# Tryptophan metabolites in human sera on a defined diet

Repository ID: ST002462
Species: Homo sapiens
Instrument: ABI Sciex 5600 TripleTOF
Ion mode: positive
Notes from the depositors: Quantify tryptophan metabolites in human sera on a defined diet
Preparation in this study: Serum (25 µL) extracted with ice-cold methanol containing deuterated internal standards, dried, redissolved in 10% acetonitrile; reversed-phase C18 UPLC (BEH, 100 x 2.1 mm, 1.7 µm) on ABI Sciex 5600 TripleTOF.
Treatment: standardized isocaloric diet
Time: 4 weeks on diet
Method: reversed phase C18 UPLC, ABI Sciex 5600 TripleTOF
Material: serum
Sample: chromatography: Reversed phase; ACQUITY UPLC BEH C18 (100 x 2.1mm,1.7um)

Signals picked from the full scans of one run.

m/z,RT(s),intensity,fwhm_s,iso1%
147.965,14,8.5e1,9,-
184.154,14,5.4e1,23,-
102.960,16,4.1e1,21,-
161.979,19,1.2e2,16,-
239.264,19,1.1e2,25,-
123.127,19,7.9e1,11,-
128.081,21,7.8e1,23,-
135.009,21,2.9e1,21,-
234.117,25,1.0e2,25,-
365.322,25,1.0e2,18,-
212.906,25,8.2e1,14,-
125.107,25,4.0e1,25,-
140.974,28,4.6e1,16,-
123.092,28,4.1e1,37,-
109.074,28,4.0e1,14,-
97.035,28,3.8e1,21,-
124.088,28,3.4e1,16,-
341.133,30,2.6e2,14,-
141.177,30,2.4e2,9,-
101.949,30,1.8e2,11,-
114.066,30,1.7e2,18,-
111.970,30,1.6e2,9,-
327.113,30,1.4e2,11,-
243.908,30,1.4e2,14,-
103.967,30,1.3e2,9,-
154.101,30,1.1e2,9,-
113.045,30,1.1e2,14,-
143.120,30,1.0e2,18,-
303.920,30,7.8e1,23,-
122.094,30,7.2e1,9,-
180.118,30,5.9e1,16,-
225.281,32,3.4e2,21,20
175.994,32,1.3e2,32,-
351.345,32,1.1e2,16,-
220.205,32,1.1e2,32,-
126.067,32,1.1e2,14,-
383.340,32,8.0e1,18,-
137.075,32,7.0e1,23,-
218.889,32,6.1e1,18,-
181.951,32,6.1e1,23,-
